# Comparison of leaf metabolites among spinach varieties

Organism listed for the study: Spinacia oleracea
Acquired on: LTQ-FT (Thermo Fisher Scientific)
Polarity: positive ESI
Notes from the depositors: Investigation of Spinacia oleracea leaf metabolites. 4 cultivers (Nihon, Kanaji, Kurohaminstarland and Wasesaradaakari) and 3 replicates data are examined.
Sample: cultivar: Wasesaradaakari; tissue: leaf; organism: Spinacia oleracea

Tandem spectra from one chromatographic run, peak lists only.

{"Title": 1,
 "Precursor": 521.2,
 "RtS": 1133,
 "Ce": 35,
 "mzs": [161.3, 277.2, 319.3, 323.1, 341.0, 345.2, 419.1, 429.4, 434.8, 440.0, 455.3, 493.7, 503.0, 512.2],
 "intensities": [116, 169, 102, 127, 106, 999, 166, 210, 175, 100, 334, 132, 762, 136]}

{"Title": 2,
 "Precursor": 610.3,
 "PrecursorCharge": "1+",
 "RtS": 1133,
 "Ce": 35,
 "mzs": [195.2, 236.2, 365.3, 366.3, 368.2, 369.2, 397.2, 398.2, 436.2, 437.2, 448.2, 449.2, 577.3, 578.3],
 "intensities": [154, 61, 95, 103, 89, 91, 584, 999, 124, 97, 705, 915, 63, 340]}

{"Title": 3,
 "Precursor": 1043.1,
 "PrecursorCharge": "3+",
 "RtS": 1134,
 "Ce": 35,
 "mzs": [971.5, 989.0, 993.5, 1003.1, 1009.5, 1012.4, 1017.9, 1018.6, 1022.4, 1024.7, 1027.9, 1028.5, 1451.9, 1483.1],
 "intensities": [409, 729, 554, 769, 546, 751, 628, 979, 491, 404, 699, 999, 626, 820]}

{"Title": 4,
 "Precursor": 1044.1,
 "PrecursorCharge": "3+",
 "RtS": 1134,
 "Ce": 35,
 "mzs": [952.8, 987.1, 989.4, 1009.3, 1013.0, 1018.5, 1019.2, 1023.4, 1028.6, 1029.6, 1452.8, 1481.0, 1483.4, 1484.1],
 "intensities": [340, 501, 803, 472, 999, 419, 296, 308, 723, 314, 340, 489, 590, 303]}

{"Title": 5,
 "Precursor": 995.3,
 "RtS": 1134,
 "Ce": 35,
 "mzs": [359.2, 441.0, 709.4, 927.6, 955.7, 965.5, 974.2],
 "intensities": [265, 123, 717, 551, 749, 313, 999]}

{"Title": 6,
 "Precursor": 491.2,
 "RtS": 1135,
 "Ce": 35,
 "mzs": [145.2, 177.1, 295.1, 329.0, 330.4, 339.3, 347.1, 359.1, 388.3, 394.9, 429.1, 441.6, 445.3, 473.1],
 "intensities": [173, 999, 167, 588, 143, 388, 126, 120, 183, 205, 247, 262, 264, 749]}

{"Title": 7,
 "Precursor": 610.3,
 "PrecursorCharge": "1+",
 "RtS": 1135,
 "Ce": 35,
 "mzs": [195.2, 236.1, 365.2, 366.2, 368.1, 369.3, 397.2, 398.2, 436.1, 437.3, 448.2, 449.3, 578.2, 592.2],
 "intensities": [189, 77, 67, 165, 76, 106, 502, 943, 109, 140, 620, 999, 354, 43]}

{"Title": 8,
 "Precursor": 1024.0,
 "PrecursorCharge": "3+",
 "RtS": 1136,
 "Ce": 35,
 "mzs": [951.6, 958.2, 964.1, 968.0, 970.2, 976.8, 999.5, 1000.5, 1003.6, 1009.5, 1341.9, 1400.0, 1423.8, 1454.7],
 "intensities": [181, 231, 204, 234, 827, 176, 196, 246, 274, 999, 178, 254, 193, 425]}

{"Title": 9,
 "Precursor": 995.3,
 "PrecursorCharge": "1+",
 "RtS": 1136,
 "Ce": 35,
 "mzs": [333.4, 601.1, 657.2, 761.6, 796.4, 897.7, 951.3, 958.5, 961.6, 968.5, 982.5],
 "intensities": [273, 80, 76, 535, 81, 626, 190, 353, 312, 733, 999]}

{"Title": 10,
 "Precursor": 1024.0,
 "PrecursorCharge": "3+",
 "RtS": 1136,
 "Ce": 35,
 "mzs": [946.2, 964.2, 967.5, 969.8, 980.7, 993.5, 994.9, 998.9, 1006.5, 1008.9, 1369.9, 1399.0, 1423.2, 1454.1],
 "intensities": [240, 260, 320, 503, 241, 252, 237, 228, 394, 999, 276, 608, 320, 938]}

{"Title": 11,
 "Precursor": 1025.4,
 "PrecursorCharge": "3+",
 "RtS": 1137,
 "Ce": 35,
 "mzs": [964.7, 968.0, 970.1, 971.0, 977.2, 994.1, 1007.1, 1009.4, 1010.0, 1343.0, 1400.2, 1400.9, 1455.2, 1456.1],
 "intensities": [447, 308, 447, 999, 299, 324, 412, 642, 914, 330, 358, 319, 659, 289]}

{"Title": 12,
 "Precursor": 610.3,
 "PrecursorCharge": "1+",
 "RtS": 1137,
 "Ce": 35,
 "mzs": [195.1, 196.2, 236.1, 365.2, 366.3, 368.2, 369.2, 397.3, 398.2, 436.3, 437.2, 448.2, 449.2, 578.3],
 "intensities": [162, 57, 81, 103, 126, 79, 71, 676, 999, 115, 113, 744, 985, 308]}

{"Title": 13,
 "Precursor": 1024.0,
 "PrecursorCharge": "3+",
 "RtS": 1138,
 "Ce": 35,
 "mzs": [958.2, 968.3, 970.0, 998.9, 999.6, 1003.2, 1006.8, 1009.0, 1342.2, 1422.8, 1423.8, 1452.1, 1454.7, 1471.5],
 "intensities": [217, 259, 999, 266, 252, 350, 320, 689, 256, 243, 217, 262, 412, 232]}

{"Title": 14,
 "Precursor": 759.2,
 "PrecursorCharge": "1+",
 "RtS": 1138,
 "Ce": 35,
 "mzs": [271.2, 281.0, 303.2, 435.0, 465.0, 509.8, 556.3, 578.9, 596.8, 627.0, 646.7, 675.8, 727.1, 740.5],
 "intensities": [72, 61, 999, 196, 409, 67, 112, 160, 330, 204, 65, 132, 72, 170]}

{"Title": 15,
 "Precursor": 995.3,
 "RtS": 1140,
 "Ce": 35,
 "mzs": [432.9, 512.1, 591.7, 657.2, 783.4, 819.2, 916.5, 921.9, 971.1, 980.0],
 "intensities": [55, 74, 79, 128, 122, 66, 63, 47, 284, 999]}

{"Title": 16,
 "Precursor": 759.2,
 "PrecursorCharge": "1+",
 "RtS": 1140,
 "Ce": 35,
 "mzs": [303.1, 315.2, 369.2, 399.1, 435.0, 447.2, 465.1, 489.4, 597.1, 626.9, 638.7, 680.1, 718.1, 747.1],
 "intensities": [999, 50, 65, 45, 251, 50, 286, 113, 226, 151, 129, 51, 53, 101]}

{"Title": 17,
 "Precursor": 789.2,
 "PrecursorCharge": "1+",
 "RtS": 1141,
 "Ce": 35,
 "mzs": [317.0, 318.1, 332.5, 333.2, 375.0, 465.0, 477.1, 495.0, 638.3, 657.0, 703.3, 759.0, 771.8],
 "intensities": [81, 162, 114, 999, 48, 222, 57, 83, 88, 252, 58, 48, 51]}

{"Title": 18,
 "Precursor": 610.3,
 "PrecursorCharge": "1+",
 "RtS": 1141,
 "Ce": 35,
 "mzs": [195.2, 236.2, 365.2, 366.2, 368.1, 369.2, 397.2, 398.2, 436.2, 437.3, 448.2, 449.2, 577.3, 578.2],
 "intensities": [226, 96, 106, 138, 138, 103, 942, 943, 156, 113, 999, 994, 139, 415]}

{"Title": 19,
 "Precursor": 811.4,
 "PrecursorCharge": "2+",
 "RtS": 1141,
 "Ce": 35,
 "mzs": [666.4, 680.2, 680.9, 722.7, 728.0, 736.8, 737.4, 788.3, 789.1, 793.6, 1066.5, 1164.5, 1165.5, 1222.5],
 "intensities": [144, 480, 183, 108, 100, 999, 326, 132, 90, 111, 87, 77, 190, 109]}

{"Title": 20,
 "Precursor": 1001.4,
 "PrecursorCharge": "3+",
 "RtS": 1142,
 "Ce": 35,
 "mzs": [916.4, 922.2, 946.3, 952.1, 957.9, 965.2, 971.1, 977.2, 978.5, 980.9, 984.4, 986.8, 1318.9, 1428.0],
 "intensities": [436, 595, 324, 229, 525, 195, 343, 242, 341, 582, 999, 503, 671, 196]}

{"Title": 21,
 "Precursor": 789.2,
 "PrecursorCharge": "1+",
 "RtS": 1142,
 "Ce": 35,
 "mzs": [318.1, 333.2, 375.1, 465.1, 495.0, 627.1, 656.8],
 "intensities": [110, 999, 76, 97, 133, 94, 128]}

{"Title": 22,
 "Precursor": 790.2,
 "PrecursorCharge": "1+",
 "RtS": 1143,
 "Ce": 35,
 "mzs": [318.2, 333.1, 334.1, 375.0, 376.0, 465.1, 466.0, 495.9, 627.3, 628.1, 656.6, 657.5, 743.4, 759.3],
 "intensities": [191, 999, 662, 72, 103, 162, 161, 166, 66, 106, 112, 122, 75, 97]}

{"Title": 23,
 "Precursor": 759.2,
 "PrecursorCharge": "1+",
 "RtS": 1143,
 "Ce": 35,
 "mzs": [303.1, 345.1, 435.1, 465.1, 579.2, 596.7, 626.5, 627.1, 677.4, 720.9, 731.5, 734.7, 737.1, 741.2],
 "intensities": [999, 73, 200, 251, 92, 284, 116, 184, 126, 143, 98, 133, 94, 200]}

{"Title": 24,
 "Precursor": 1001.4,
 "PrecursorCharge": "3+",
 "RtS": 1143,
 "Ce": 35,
 "mzs": [903.2, 910.4, 915.9, 921.9, 945.7, 951.7, 957.7, 976.7, 978.5, 980.8, 984.1, 986.4, 1309.3, 1318.5],
 "intensities": [385, 310, 466, 861, 525, 482, 300, 320, 376, 628, 999, 899, 288, 532]}

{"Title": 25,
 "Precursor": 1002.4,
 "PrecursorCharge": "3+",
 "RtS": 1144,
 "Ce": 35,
 "mzs": [916.5, 922.3, 946.3, 947.5, 952.1, 957.9, 976.9, 978.3, 981.1, 984.5, 986.7, 1310.1, 1318.9, 1436.4],
 "intensities": [250, 492, 452, 249, 344, 665, 234, 283, 552, 999, 402, 217, 264, 219]}

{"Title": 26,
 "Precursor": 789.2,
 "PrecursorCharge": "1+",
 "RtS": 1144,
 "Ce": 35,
 "mzs": [318.2, 333.1, 375.0, 465.1, 495.0, 627.0, 656.9],
 "intensities": [154, 999, 140, 216, 117, 138, 100]}

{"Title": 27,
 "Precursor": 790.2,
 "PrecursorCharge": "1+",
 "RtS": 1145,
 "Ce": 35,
 "mzs": [318.2, 333.1, 375.1, 465.1, 495.0, 627.0, 657.0],
 "intensities": [150, 999, 90, 100, 85, 85, 148]}

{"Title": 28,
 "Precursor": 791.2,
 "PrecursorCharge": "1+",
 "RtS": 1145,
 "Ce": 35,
 "mzs": [318.0, 319.1, 333.0, 334.1, 335.3, 377.1, 467.4, 496.5, 628.1, 730.1, 758.1, 760.1, 765.8, 776.5],
 "intensities": [166, 214, 999, 880, 573, 213, 165, 199, 147, 148, 208, 130, 328, 227]}

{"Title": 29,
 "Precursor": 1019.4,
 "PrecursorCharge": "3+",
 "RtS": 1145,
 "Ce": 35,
 "mzs": [940.2, 964.4, 970.0, 970.9, 975.9, 989.4, 994.9, 999.1, 1001.7, 1002.5, 1004.7, 1345.2, 1346.0, 1454.7],
 "intensities": [493, 466, 794, 274, 774, 247, 418, 495, 253, 683, 999, 215, 336, 238]}

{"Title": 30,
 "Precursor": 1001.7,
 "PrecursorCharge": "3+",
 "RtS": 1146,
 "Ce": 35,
 "mzs": [916.1, 921.9, 935.7, 945.6, 951.6, 957.6, 976.7, 977.6, 980.6, 983.7, 984.4, 986.1, 1300.7, 1318.1],
 "intensities": [421, 290, 253, 192, 327, 552, 500, 320, 538, 999, 318, 389, 208, 630]}

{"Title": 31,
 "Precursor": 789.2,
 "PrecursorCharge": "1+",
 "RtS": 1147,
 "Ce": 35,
 "mzs": [318.0, 333.1, 375.1, 465.1, 477.1, 495.1, 626.9, 656.8],
 "intensities": [164, 999, 234, 308, 51, 120, 125, 142]}

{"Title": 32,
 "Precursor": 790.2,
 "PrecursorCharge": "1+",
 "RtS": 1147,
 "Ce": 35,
 "mzs": [318.1, 333.0, 375.2, 465.0, 495.0, 627.0, 656.8],
 "intensities": [125, 999, 58, 75, 86, 58, 146]}

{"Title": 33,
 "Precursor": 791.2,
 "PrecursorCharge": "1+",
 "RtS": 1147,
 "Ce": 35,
 "mzs": [318.1, 333.1, 334.0, 335.1, 467.0, 495.0, 497.0, 623.8, 629.1, 658.1, 670.3, 749.5, 753.4, 765.7],
 "intensities": [143, 929, 585, 999, 161, 152, 345, 142, 273, 147, 142, 144, 168, 243]}

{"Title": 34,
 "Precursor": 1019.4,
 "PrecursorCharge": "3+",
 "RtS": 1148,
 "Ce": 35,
 "mzs": [940.4, 964.2, 970.1, 972.0, 975.4, 976.1, 983.1, 995.0, 998.9, 1002.5, 1004.8, 1337.2, 1345.8, 1463.1],
 "intensities": [470, 416, 850, 462, 732, 871, 433, 834, 839, 763, 999, 387, 605, 368]}

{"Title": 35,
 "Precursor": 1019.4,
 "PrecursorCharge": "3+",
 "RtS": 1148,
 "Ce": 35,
 "mzs": [936.1, 939.9, 956.1, 964.4, 966.3, 969.6, 970.5, 975.4, 994.6, 998.9, 1001.8, 1002.5, 1004.2, 1345.2],
 "intensities": [383, 588, 303, 369, 513, 880, 556, 656, 440, 547, 999, 314, 508, 385]}

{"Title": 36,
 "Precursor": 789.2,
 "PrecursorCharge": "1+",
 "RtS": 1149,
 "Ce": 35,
 "mzs": [318.2, 333.1, 375.2, 465.1, 495.0, 627.1, 657.0],
 "intensities": [100, 999, 200, 230, 113, 148, 142]}

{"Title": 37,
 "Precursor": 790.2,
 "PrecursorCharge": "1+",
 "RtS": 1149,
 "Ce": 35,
 "mzs": [318.1, 333.1, 465.0, 495.0, 626.9, 656.8],
 "intensities": [101, 999, 49, 72, 42, 113]}

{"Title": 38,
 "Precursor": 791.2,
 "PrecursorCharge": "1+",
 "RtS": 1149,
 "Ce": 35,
 "mzs": [333.2, 334.2, 335.1, 462.3, 465.2, 466.4, 467.2, 479.3, 624.1, 628.6, 658.8, 754.0, 765.8, 776.9],
 "intensities": [999, 510, 246, 178, 219, 166, 300, 148, 568, 210, 347, 243, 592, 166]}

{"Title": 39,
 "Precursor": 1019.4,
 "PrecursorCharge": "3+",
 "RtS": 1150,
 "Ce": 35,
 "mzs": [940.0, 964.2, 965.5, 970.1, 971.0, 975.7, 981.7, 989.0, 999.3, 1001.5, 1002.4, 1004.6, 1345.3, 1346.1],
 "intensities": [833, 834, 441, 936, 338, 894, 311, 358, 567, 323, 843, 999, 548, 390]}

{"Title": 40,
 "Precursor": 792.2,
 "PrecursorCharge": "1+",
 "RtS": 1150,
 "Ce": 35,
 "mzs": [333.2, 349.4, 467.1, 624.1, 625.3, 637.7, 690.3, 746.4, 758.4, 762.4, 766.1, 769.0, 774.3, 776.9],
 "intensities": [305, 119, 135, 109, 192, 186, 121, 117, 232, 119, 999, 167, 105, 501]}

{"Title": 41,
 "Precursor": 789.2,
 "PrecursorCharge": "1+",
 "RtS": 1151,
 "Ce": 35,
 "mzs": [318.2, 333.1, 375.1, 465.0, 495.2, 627.0, 656.9],
 "intensities": [121, 999, 121, 159, 84, 87, 118]}

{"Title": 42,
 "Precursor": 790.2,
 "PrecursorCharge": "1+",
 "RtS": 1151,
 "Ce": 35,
 "mzs": [318.1, 333.1, 465.0, 495.0, 656.8],
 "intensities": [106, 999, 41, 61, 112]}

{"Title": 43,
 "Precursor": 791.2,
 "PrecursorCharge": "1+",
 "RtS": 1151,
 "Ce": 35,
 "mzs": [318.2, 319.2, 320.0, 333.1, 334.1, 335.1, 375.3, 377.1, 467.2, 495.1, 624.3, 629.2, 659.1, 718.1],
 "intensities": [172, 114, 84, 999, 698, 530, 92, 112, 188, 112, 237, 75, 121, 105]}

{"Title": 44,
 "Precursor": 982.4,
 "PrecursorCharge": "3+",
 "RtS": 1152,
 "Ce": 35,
 "mzs": [897.2, 903.2, 946.1, 951.8, 957.8, 959.0, 961.6, 965.0, 967.2, 967.8, 1281.6, 1290.1, 1383.1, 1391.9],
 "intensities": [168, 516, 540, 479, 549, 228, 256, 999, 218, 472, 249, 439, 185, 214]}

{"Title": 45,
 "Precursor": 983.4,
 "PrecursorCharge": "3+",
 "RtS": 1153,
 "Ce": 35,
 "mzs": [897.8, 903.4, 946.2, 948.9, 952.5, 958.1, 959.0, 962.2, 965.6, 968.1, 1281.7, 1282.4, 1290.6, 1392.4],
 "intensities": [249, 398, 235, 127, 568, 935, 196, 457, 999, 439, 136, 156, 507, 132]}

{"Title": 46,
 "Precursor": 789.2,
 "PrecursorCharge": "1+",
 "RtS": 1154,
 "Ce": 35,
 "mzs": [318.1, 333.1, 375.2, 465.1, 495.1, 627.0, 656.9],
 "intensities": [142, 999, 81, 103, 115, 87, 122]}

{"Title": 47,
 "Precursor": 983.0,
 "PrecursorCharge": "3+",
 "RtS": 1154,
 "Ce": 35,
 "mzs": [897.4, 903.3, 945.8, 946.5, 952.2, 957.9, 959.8, 962.0, 965.3, 967.9, 1281.6, 1290.3, 1392.3, 1409.9],
 "intensities": [311, 488, 168, 270, 580, 854, 191, 456, 999, 572, 303, 405, 233, 225]}

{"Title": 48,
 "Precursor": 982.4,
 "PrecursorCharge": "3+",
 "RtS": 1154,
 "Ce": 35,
 "mzs": [902.8, 927.5, 933.7, 936.7, 945.7, 951.9, 957.5, 961.5, 964.6, 965.4, 967.2, 1289.4, 1342.5, 1391.4],
 "intensities": [999, 443, 430, 376, 472, 556, 911, 793, 853, 520, 964, 526, 425, 393]}

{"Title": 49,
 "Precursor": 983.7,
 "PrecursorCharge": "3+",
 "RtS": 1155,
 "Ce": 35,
 "mzs": [903.5, 943.4, 946.7, 952.4, 958.3, 959.8, 962.4, 965.1, 965.8, 968.1, 1281.7, 1290.3, 1290.9, 1392.5],
 "intensities": [261, 202, 416, 735, 842, 231, 456, 244, 999, 654, 207, 220, 206, 191]}

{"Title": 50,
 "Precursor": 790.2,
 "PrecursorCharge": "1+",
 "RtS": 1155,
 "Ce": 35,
 "mzs": [319.0, 333.3, 333.9, 466.3, 522.5, 573.3, 627.1, 628.2, 720.5, 751.6, 765.8, 769.2, 772.4, 773.2],
 "intensities": [113, 833, 999, 129, 98, 370, 176, 209, 144, 100, 312, 158, 117, 210]}

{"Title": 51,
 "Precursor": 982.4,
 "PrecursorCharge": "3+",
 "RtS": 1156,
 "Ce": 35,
 "mzs": [903.1, 922.1, 942.6, 946.0, 951.8, 957.6, 962.2, 965.1, 967.4, 1281.4, 1289.7, 1345.2, 1354.0, 1392.1],
 "intensities": [389, 304, 390, 472, 482, 999, 599, 942, 608, 446, 625, 357, 318, 452]}

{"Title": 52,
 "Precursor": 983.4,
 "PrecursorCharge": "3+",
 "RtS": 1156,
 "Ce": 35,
 "mzs": [903.5, 928.6, 946.6, 952.3, 958.1, 959.5, 962.0, 962.7, 965.0, 965.6, 967.9, 1282.1, 1290.3, 1383.7],
 "intensities": [341, 220, 192, 600, 633, 223, 425, 207, 347, 999, 724, 264, 273, 199]}

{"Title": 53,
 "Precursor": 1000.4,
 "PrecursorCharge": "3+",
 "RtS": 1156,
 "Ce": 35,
 "mzs": [896.4, 921.1, 946.3, 963.1, 964.1, 970.1, 975.3, 976.0, 980.0, 983.3, 985.8, 1316.8, 1317.5, 1444.5],
 "intensities": [211, 332, 295, 215, 305, 999, 273, 920, 606, 684, 683, 200, 345, 215]}

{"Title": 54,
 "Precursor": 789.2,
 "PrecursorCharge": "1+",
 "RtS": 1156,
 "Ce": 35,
 "mzs": [332.9, 368.0, 465.0, 573.3, 613.5, 652.3, 661.2, 711.2, 724.1, 735.9, 737.8, 764.0, 766.0, 772.1],
 "intensities": [618, 246, 169, 307, 240, 275, 267, 246, 189, 205, 171, 999, 850, 222]}

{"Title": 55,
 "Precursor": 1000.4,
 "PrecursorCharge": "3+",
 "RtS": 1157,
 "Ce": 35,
 "mzs": [908.8, 915.2, 920.8, 945.8, 957.2, 963.8, 966.2, 969.5, 975.5, 979.8, 982.8, 985.1, 1316.5, 1418.8],
 "intensities": [243, 421, 308, 276, 268, 551, 296, 792, 812, 347, 623, 999, 519, 282]}

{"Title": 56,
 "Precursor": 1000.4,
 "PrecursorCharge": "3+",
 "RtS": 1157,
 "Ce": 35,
 "mzs": [915.4, 921.0, 954.8, 964.1, 966.6, 969.9, 975.7, 979.7, 983.1, 985.5, 1317.0, 1370.1, 1381.1, 1418.3],
 "intensities": [201, 351, 298, 668, 203, 833, 999, 369, 632, 687, 448, 282, 262, 232]}

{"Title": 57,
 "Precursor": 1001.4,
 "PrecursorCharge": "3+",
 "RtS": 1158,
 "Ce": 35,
 "mzs": [916.0, 921.5, 946.4, 952.3, 964.7, 966.7, 970.3, 974.5, 976.2, 980.4, 983.6, 986.1, 1308.9, 1317.7],
 "intensities": [221, 298, 273, 317, 357, 299, 687, 185, 999, 427, 643, 865, 225, 390]}

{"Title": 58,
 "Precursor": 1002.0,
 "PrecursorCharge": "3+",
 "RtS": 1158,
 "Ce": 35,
 "mzs": [921.9, 941.5, 947.2, 965.1, 967.1, 970.7, 976.1, 976.7, 980.6, 984.0, 985.9, 986.5, 1318.2, 1420.6],
 "intensities": [223, 247, 328, 616, 259, 822, 435, 999, 457, 983, 316, 844, 412, 227]}

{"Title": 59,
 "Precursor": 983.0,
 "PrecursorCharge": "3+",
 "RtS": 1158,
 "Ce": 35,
 "mzs": [902.8, 928.1, 942.5, 946.0, 951.9, 957.7, 959.0, 961.3, 962.0, 964.8, 965.5, 967.5, 1281.5, 1289.7],
 "intensities": [515, 391, 270, 406, 860, 848, 343, 343, 509, 999, 488, 998, 297, 685]}

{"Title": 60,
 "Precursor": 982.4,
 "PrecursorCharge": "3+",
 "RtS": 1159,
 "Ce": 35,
 "mzs": [890.7, 902.6, 944.0, 951.5, 955.9, 957.4, 961.1, 964.7, 966.8, 967.6, 1271.6, 1280.2, 1289.3, 1390.7],
 "intensities": [272, 356, 254, 341, 212, 241, 535, 999, 735, 251, 227, 223, 533, 242]}

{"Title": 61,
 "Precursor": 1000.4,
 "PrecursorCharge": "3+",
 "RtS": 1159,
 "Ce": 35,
 "mzs": [921.1, 940.7, 953.0, 960.4, 966.5, 970.0, 974.6, 975.7, 977.1, 979.9, 983.2, 985.4, 986.1, 1317.0],
 "intensities": [378, 293, 150, 152, 171, 442, 164, 999, 176, 365, 360, 333, 152, 310]}

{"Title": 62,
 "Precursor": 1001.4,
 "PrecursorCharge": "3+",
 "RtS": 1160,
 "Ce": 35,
 "mzs": [921.7, 937.3, 940.9, 946.6, 963.0, 964.4, 969.8, 970.6, 976.3, 980.2, 983.6, 986.0, 1317.4, 1318.0],
 "intensities": [254, 212, 244, 364, 238, 576, 257, 544, 926, 379, 999, 717, 397, 209]}

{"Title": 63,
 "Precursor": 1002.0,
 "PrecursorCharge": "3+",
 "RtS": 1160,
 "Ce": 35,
 "mzs": [921.7, 946.9, 952.5, 963.8, 964.9, 967.1, 970.6, 976.6, 980.2, 980.9, 984.1, 986.4, 1317.8, 1318.7],
 "intensities": [360, 190, 232, 158, 419, 213, 764, 999, 211, 310, 640, 777, 314, 165]}

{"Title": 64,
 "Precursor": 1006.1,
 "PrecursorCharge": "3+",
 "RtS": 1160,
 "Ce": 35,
 "mzs": [611.5, 878.3, 905.4, 914.3, 917.2, 946.7, 973.8, 975.7, 983.5, 985.7, 986.3, 988.8, 1076.5, 1375.9],
 "intensities": [361, 367, 653, 421, 625, 421, 415, 999, 331, 694, 992, 938, 480, 478]}

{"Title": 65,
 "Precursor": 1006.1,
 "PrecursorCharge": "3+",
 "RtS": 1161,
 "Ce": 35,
 "mzs": [493.9, 721.5, 843.3, 923.3, 926.3, 937.8, 939.8, 953.0, 984.5, 987.2, 988.4, 1216.6, 1227.5, 1424.7],
 "intensities": [182, 219, 249, 699, 999, 920, 368, 539, 380, 522, 215, 340, 263, 313]}

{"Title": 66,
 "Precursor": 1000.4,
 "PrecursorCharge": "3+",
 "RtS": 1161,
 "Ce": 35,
 "mzs": [915.5, 921.2, 962.6, 964.2, 969.9, 975.1, 975.9, 979.1, 979.8, 983.1, 985.5, 1317.1, 1416.7, 1418.7],
 "intensities": [332, 779, 416, 534, 991, 461, 999, 332, 642, 520, 730, 373, 459, 334]}

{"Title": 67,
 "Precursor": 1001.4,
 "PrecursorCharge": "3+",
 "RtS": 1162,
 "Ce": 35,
 "mzs": [921.6, 940.9, 960.9, 964.4, 966.6, 970.3, 976.1, 980.2, 983.4, 984.1, 985.9, 1317.3, 1317.9, 1419.5],
 "intensities": [353, 245, 273, 539, 263, 651, 999, 461, 725, 292, 881, 371, 285, 292]}

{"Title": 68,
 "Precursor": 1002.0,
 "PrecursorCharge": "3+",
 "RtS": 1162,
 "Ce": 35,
 "mzs": [922.2, 941.5, 947.5, 952.7, 964.5, 965.2, 967.2, 970.9, 976.6, 980.7, 983.5, 984.2, 986.6, 1318.3],
 "intensities": [225, 248, 206, 205, 244, 439, 312, 569, 999, 464, 226, 480, 757, 449]}

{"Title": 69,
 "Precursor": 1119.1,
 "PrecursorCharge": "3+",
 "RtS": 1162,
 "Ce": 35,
 "mzs": [559.0, 721.5, 734.2, 755.3, 795.3, 802.2, 926.4, 998.1, 1025.2, 1053.4, 1187.2, 1492.5],
 "intensities": [101, 130, 174, 188, 384, 303, 999, 229, 144, 102, 496, 311]}

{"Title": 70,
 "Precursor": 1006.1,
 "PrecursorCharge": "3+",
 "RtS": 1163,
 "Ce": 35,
 "mzs": [876.8, 877.8, 907.6, 909.0, 925.1, 929.8, 937.4, 969.7, 975.4, 981.3, 985.6, 989.0, 1262.3, 1361.7],
 "intensities": [411, 414, 546, 370, 916, 440, 836, 327, 278, 652, 350, 999, 568, 327]}

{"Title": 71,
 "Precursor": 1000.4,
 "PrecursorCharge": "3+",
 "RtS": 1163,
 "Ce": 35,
 "mzs": [915.0, 920.9, 957.8, 960.7, 964.0, 966.3, 969.8, 975.8, 979.7, 982.9, 983.6, 985.7, 1316.5, 1317.3],
 "intensities": [403, 383, 212, 345, 752, 372, 864, 886, 568, 594, 443, 999, 302, 264]}

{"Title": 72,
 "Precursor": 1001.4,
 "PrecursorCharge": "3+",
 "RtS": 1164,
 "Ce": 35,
 "mzs": [921.5, 946.4, 947.2, 963.1, 964.8, 966.8, 970.3, 976.1, 980.3, 983.1, 984.0, 986.1, 1317.2, 1318.0],
 "intensities": [519, 307, 250, 248, 259, 256, 492, 890, 332, 350, 331, 999, 271, 271]}

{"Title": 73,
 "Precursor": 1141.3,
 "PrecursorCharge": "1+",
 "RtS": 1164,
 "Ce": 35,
 "mzs": [1082.6, 1083.6, 1122.6, 1123.5],
 "intensities": [999, 487, 379, 169]}

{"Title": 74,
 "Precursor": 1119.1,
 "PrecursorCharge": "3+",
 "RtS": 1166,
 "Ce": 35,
 "mzs": [634.1, 711.2, 813.3, 862.2, 1075.3],
 "intensities": [617, 673, 999, 440, 967]}

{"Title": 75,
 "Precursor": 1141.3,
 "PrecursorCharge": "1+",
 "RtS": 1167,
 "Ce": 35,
 "mzs": [1011.6, 1055.3, 1081.9, 1082.6, 1083.6, 1122.6, 1123.7],
 "intensities": [74, 53, 160, 999, 374, 458, 186]}

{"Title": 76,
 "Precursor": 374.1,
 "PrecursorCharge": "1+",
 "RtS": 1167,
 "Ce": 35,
 "mzs": [136.4, 149.4, 164.3, 177.2, 179.3, 195.1, 199.3, 266.7, 287.0, 301.9, 329.4, 355.8, 356.6, 360.2],
 "intensities": [180, 50, 256, 283, 65, 999, 105, 74, 74, 53, 49, 511, 491, 172]}

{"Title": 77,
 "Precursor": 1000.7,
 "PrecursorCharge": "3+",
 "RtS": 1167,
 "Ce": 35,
 "mzs": [914.9, 920.8, 934.7, 962.8, 964.0, 966.3, 970.0, 975.7, 979.7, 983.0, 985.7, 1316.7, 1373.0, 1419.2],
 "intensities": [306, 269, 333, 243, 420, 300, 696, 999, 302, 830, 815, 459, 218, 215]}

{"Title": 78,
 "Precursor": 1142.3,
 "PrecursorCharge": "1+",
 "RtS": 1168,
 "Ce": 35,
 "mzs": [1012.5, 1082.6, 1083.6, 1084.5, 1113.5, 1123.7, 1124.8],
 "intensities": [68, 110, 999, 205, 60, 574, 158]}

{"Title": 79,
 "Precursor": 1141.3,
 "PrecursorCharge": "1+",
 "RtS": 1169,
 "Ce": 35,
 "mzs": [1081.6, 1082.6, 1083.6, 1122.6, 1123.7],
 "intensities": [119, 999, 519, 404, 208]}

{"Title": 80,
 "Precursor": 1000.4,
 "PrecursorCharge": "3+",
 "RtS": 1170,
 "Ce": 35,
 "mzs": [946.4, 951.7, 960.4, 962.5, 963.6, 964.4, 969.8, 975.6, 977.2, 980.0, 983.1, 985.4, 1308.1, 1316.6],
 "intensities": [196, 230, 332, 188, 216, 309, 730, 999, 246, 213, 825, 703, 213, 348]}

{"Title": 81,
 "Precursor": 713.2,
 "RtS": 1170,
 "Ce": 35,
 "mzs": [302.1, 331.6, 355.5, 359.3, 464.6, 526.5, 610.2, 614.4, 623.3, 635.1, 643.4, 669.3, 672.6, 694.5],
 "intensities": [259, 389, 289, 519, 297, 272, 722, 340, 526, 999, 393, 400, 479, 524]}

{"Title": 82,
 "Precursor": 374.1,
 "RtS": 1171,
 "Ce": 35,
 "mzs": [177.2, 195.1, 196.1, 212.1, 268.2, 271.2, 298.3, 314.2, 338.7, 351.0, 351.9, 355.1, 356.2, 365.1],
 "intensities": [403, 999, 81, 92, 69, 165, 76, 70, 102, 105, 145, 139, 383, 75]}

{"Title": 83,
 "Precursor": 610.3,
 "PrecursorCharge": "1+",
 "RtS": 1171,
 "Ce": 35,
 "mzs": [195.1, 236.1, 365.3, 366.3, 368.2, 369.2, 397.1, 398.2, 436.3, 437.3, 448.1, 449.2, 577.3, 578.2],
 "intensities": [160, 76, 60, 108, 69, 76, 544, 908, 91, 108, 548, 999, 65, 341]}

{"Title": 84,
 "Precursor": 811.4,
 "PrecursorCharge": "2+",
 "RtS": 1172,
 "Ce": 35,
 "mzs": [666.3, 679.8, 680.5, 722.9, 736.7, 737.4, 788.5, 793.9, 1065.4, 1066.5, 1164.5, 1165.5, 1166.5, 1222.6],
 "intensities": [114, 104, 571, 139, 999, 264, 238, 77, 59, 80, 114, 180, 64, 83]}

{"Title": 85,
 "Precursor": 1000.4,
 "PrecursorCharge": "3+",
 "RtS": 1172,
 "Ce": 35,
 "mzs": [946.2, 951.5, 956.8, 960.3, 962.7, 963.7, 969.7, 974.9, 975.6, 979.7, 982.6, 983.4, 985.4, 1316.4],
 "intensities": [242, 194, 256, 248, 255, 284, 840, 266, 773, 432, 543, 328, 999, 243]}

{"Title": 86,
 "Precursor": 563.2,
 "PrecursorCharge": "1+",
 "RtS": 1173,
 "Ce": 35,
 "mzs": [400.5, 412.1, 432.7, 459.6, 476.1, 482.5, 484.7, 526.4, 532.0, 533.6, 534.4, 535.3, 545.1, 553.5],
 "intensities": [253, 178, 112, 110, 137, 118, 125, 186, 243, 999, 871, 119, 159, 304]}

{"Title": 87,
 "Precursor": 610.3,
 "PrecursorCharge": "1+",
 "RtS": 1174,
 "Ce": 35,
 "mzs": [195.2, 236.2, 365.1, 366.2, 368.3, 369.3, 397.3, 398.2, 436.3, 437.3, 448.2, 449.2, 577.3, 578.3],
 "intensities": [156, 97, 91, 171, 85, 87, 642, 976, 89, 109, 731, 999, 61, 368]}

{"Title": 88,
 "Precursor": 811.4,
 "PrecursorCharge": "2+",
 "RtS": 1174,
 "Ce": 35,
 "mzs": [666.2, 667.0, 680.2, 680.9, 723.1, 728.2, 736.9, 788.5, 793.7, 1065.4, 1066.6, 1164.5, 1165.5, 1222.6],
 "intensities": [113, 41, 460, 117, 114, 43, 999, 167, 70, 50, 49, 57, 156, 59]}

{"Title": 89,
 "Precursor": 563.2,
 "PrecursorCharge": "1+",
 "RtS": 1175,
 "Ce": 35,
 "mzs": [225.4, 315.2, 442.4, 454.3, 475.2, 482.2, 489.9, 497.5, 532.8, 534.0, 534.7, 544.9, 545.5, 553.9],
 "intensities": [129, 159, 108, 197, 298, 282, 146, 162, 259, 999, 355, 215, 190, 166]}

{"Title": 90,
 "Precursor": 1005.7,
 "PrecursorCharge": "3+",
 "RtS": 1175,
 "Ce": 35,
 "mzs": [920.6, 926.1, 968.8, 969.6, 974.8, 979.5, 980.9, 985.1, 988.2, 989.0, 990.8, 1302.7, 1314.4, 1396.1],
 "intensities": [431, 398, 408, 377, 457, 521, 999, 944, 685, 470, 570, 283, 467, 274]}

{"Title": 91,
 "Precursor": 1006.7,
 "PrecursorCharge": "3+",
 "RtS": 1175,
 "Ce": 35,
 "mzs": [921.1, 926.6, 940.2, 963.9, 969.7, 972.2, 975.6, 981.7, 985.3, 985.9, 988.8, 989.5, 991.4, 1427.7],
 "intensities": [407, 682, 268, 379, 332, 314, 999, 715, 279, 576, 664, 561, 669, 252]}
